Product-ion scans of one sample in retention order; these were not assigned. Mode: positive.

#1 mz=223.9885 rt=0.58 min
strong (>30%): 71.9103 155.9743 177.9565
medium (5-30%): 63.0820 138.9025 181.8681 200.9718

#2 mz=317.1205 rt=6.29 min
strong (>30%): 317.1208
weak (<5%): 229.1821 271.1350 299.1021

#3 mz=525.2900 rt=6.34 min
strong (>30%): 525.2881
weak (<5%): 122.0713 439.2417 481.2665 482.2464 507.2487 508.2305

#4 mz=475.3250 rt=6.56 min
strong (>30%): 122.0713

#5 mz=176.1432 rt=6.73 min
strong (>30%): 120.0807 176.1434

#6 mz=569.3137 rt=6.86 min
strong (>30%): 122.0711

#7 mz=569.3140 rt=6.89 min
strong (>30%): 122.0711

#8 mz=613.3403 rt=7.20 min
strong (>30%): 122.0710

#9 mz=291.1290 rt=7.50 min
strong (>30%): 291.1300
weak (<5%): 60.0804 83.0854 138.0916 154.0502 203.1062 228.1021 231.1127 242.1050 243.1133 245.1323 246.1125 273.1236 274.1069

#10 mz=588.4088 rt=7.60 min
strong (>30%): 89.0598 117.0547 122.0710 184.0730

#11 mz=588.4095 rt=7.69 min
strong (>30%): 122.0714

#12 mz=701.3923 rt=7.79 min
strong (>30%): 122.0717

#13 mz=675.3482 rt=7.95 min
strong (>30%): 176.1070 601.3482 675.3482
medium (5-30%): 177.1149 206.1176 234.1123 602.3499
weak (<5%): 122.0714 123.0801 135.0691 207.1203 216.1011 235.1149 293.1461

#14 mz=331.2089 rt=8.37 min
strong (>30%): 331.2093
medium (5-30%): 330.2432

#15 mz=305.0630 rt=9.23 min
strong (>30%): 305.0649
medium (5-30%): 199.1115 203.1058 213.1268 217.1215 221.1167 231.1380 241.1229 245.1180 245.1511 259.1317 259.1700 269.1549 287.1647

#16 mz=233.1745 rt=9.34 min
strong (>30%): 131.0851 145.1009 159.0802 159.1167 173.0963 173.1327 187.0746 187.1118 191.1060 205.1037 205.1204 215.1063 215.1427 218.1095

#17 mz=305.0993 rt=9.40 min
strong (>30%): 305.1017
medium (5-30%): 137.0596 187.1123 199.1126 203.1070 213.1268 217.1220 231.1364 245.1147 245.1524 247.1324 259.1315 259.1693 287.1638

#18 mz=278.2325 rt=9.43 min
strong (>30%): 218.1179 232.1361 233.1331 234.0109 246.1129 260.1305 263.1052

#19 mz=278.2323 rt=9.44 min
strong (>30%): 60.9188 100.0794 124.0767 149.0208 161.0567 204.1027 218.0820 223.1165 232.1355 233.1326 246.1133 259.9590 260.1348 260.1663

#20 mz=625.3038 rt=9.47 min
strong (>30%): 114.0656 122.0708 123.0785 184.0733

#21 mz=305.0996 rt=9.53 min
strong (>30%): 305.1020
medium (5-30%): 137.0599 161.0960 175.1117 185.0966 203.1063 213.1274 241.1227 245.1144 245.1521 247.1320 259.1299 259.1677 287.1644

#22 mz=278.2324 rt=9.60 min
strong (>30%): 232.1344 260.1305 260.1659

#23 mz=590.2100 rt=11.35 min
strong (>30%): 136.1120 196.1331
medium (5-30%): 137.1154 178.1226 197.1366
weak (<5%): 93.0697 94.0649 109.1010 119.0854 198.1386

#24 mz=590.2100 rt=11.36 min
strong (>30%): 136.1120 196.1331
medium (5-30%): 137.1154 178.1225 197.1365
weak (<5%): 93.0695 94.0649 109.1011 119.0855 198.1385

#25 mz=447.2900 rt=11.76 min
strong (>30%): 447.2926
weak (<5%): 237.0020 262.0099 349.0548

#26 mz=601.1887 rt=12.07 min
strong (>30%): 149.0238 153.0540 184.0733 193.0494 255.0863 277.0680 347.1124 365.1233 513.1361 542.2687
medium (5-30%): 122.0712 189.0536 329.1495

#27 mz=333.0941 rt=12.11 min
strong (>30%): 333.0971
medium (5-30%): 121.0649 121.1012 147.0807 149.0967 167.0673 177.0898 185.1333 245.1545 269.1541 273.1509 287.1661 315.1618 315.1984

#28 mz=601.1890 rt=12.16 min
strong (>30%): 122.0709 149.0237 153.0543 167.0694 184.0734 189.0543 193.0492 207.0646 329.1523 347.1110 513.1464
medium (5-30%): 119.0848 233.0823 255.0877

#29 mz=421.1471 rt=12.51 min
strong (>30%): 149.0234 305.0659 305.1019 421.1423
medium (5-30%): 150.0914 193.0499 207.0652 255.1568 306.0696 306.1057
weak (<5%): 139.0731 189.0545 255.1201 305.0195

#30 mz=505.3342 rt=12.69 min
strong (>30%): 505.3352
medium (5-30%): 505.2429 505.2762
weak (<5%): 504.3247 505.4272

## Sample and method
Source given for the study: environmental samples
Acquired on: Q Exactive
Preparation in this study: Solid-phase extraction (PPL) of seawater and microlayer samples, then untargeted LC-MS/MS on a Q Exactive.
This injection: setting: seaspray mesocosm; extract: solid-phase extraction (PPL); material: total organic matter
Project: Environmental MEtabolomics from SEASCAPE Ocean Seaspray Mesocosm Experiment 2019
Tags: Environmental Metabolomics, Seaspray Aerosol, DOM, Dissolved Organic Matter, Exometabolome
